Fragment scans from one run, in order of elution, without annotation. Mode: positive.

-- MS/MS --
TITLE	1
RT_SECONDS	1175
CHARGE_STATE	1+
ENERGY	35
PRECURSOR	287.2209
93.1311=9,
111.0210=13,
134.9778=7,
148.9052=6,
161.1192=4,
162.8016=6,
173.1398=4,
175.0097=57,
177.2068=8,
185.1764=4,
187.2127=12,
199.0787=3,
205.1426=5,
215.2158=5,
219.2003=5,
223.0800=24,
224.8773=54,
227.2140=12,
227.8980=19,
229.0298=7,
243.1276=9,
245.0759=9,
245.8060=11,
250.8746=4,
269.2894=100,
270.3267=10,
271.0138=3,
272.9778=4

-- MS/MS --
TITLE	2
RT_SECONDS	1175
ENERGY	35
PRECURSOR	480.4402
367.1936=24,
389.1156=15,
421.3640=73,
434.1754=45,
439.2447=34,
441.7051=15,
443.0365=20,
445.7943=23,
449.5236=10,
450.9629=22,
461.6890=100,
462.4281=31,
468.8225=36

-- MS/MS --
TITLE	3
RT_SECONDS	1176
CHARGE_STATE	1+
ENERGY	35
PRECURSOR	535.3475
265.1695=3,
267.2637=3,
268.0751=3,
281.0638=20,
282.1581=31,
282.9059=1,
284.0398=2,
285.6879=1,
299.0178=1,
444.8658=2,
455.6513=1,
472.5743=1,
475.8776=1,
517.9422=3,
518.8876=8,
519.7062=6,
520.3882=100

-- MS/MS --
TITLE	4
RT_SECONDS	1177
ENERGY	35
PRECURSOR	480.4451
197.7763=20,
348.2354=41,
381.7363=40,
392.8891=47,
421.2206=47,
437.1993=34,
439.2346=32,
461.6802=14,
462.8960=100,
465.0807=17,
465.6886=33

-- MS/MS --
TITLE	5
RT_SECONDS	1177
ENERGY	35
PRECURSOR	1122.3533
608.1210=8,
646.2593=15,
678.2214=9,
759.1797=5,
778.2170=8,
790.0300=11,
791.2136=8,
858.1204=25,
869.9647=7,
877.9888=13,
970.8575=19,
990.0630=100,
1108.1642=4

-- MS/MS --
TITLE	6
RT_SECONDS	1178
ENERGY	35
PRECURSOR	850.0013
814.2485=34,
831.7043=100

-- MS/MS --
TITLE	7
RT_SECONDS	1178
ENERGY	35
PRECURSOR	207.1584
88.8995=22,
101.1358=1,
107.0473=3,
118.8475=2,
123.1106=2,
133.0784=48,
145.0620=30,
147.1694=1,
151.0521=100,
163.1026=1,
165.8652=1,
179.0502=1,
189.1374=12,
190.9773=4,
192.0401=1

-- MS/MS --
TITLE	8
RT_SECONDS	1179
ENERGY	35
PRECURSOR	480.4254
365.9290=39,
381.8077=85,
406.6891=62,
408.9005=60,
422.2976=29,
425.8734=20,
438.9115=25,
443.9809=27,
461.7054=100,
466.1669=34,
471.0291=58

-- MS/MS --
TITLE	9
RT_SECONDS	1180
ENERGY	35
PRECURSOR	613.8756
304.2358=29,
358.1616=29,
415.2452=39,
567.9422=45,
571.2151=65,
575.1320=52,
577.9796=100,
596.9437=83

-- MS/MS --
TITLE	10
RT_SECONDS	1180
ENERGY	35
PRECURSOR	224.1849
150.1180=2,
167.7986=3,
174.1344=1,
176.9333=2,
177.8744=6,
182.9449=63,
193.1322=2,
200.7973=5,
203.8471=4,
205.9397=6,
207.0920=100,
208.0639=76,
210.0500=10

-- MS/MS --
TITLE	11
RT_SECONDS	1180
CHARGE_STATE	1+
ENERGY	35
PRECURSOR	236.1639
151.0825=9,
166.1002=100,
180.0434=1,
221.1299=3

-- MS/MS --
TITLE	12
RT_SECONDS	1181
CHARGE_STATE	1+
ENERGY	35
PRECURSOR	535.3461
264.9720=1,
267.1458=8,
267.9717=6,
281.2360=22,
282.1506=22,
298.7368=2,
334.2010=1,
443.8583=1,
489.9133=2,
509.0817=2,
519.5828=15,
520.2535=100,
520.9692=3

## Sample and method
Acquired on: LTQ-FT (Thermo Fisher Scientific)
This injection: blank or medium control
Title: LC-MS analysis of parsley
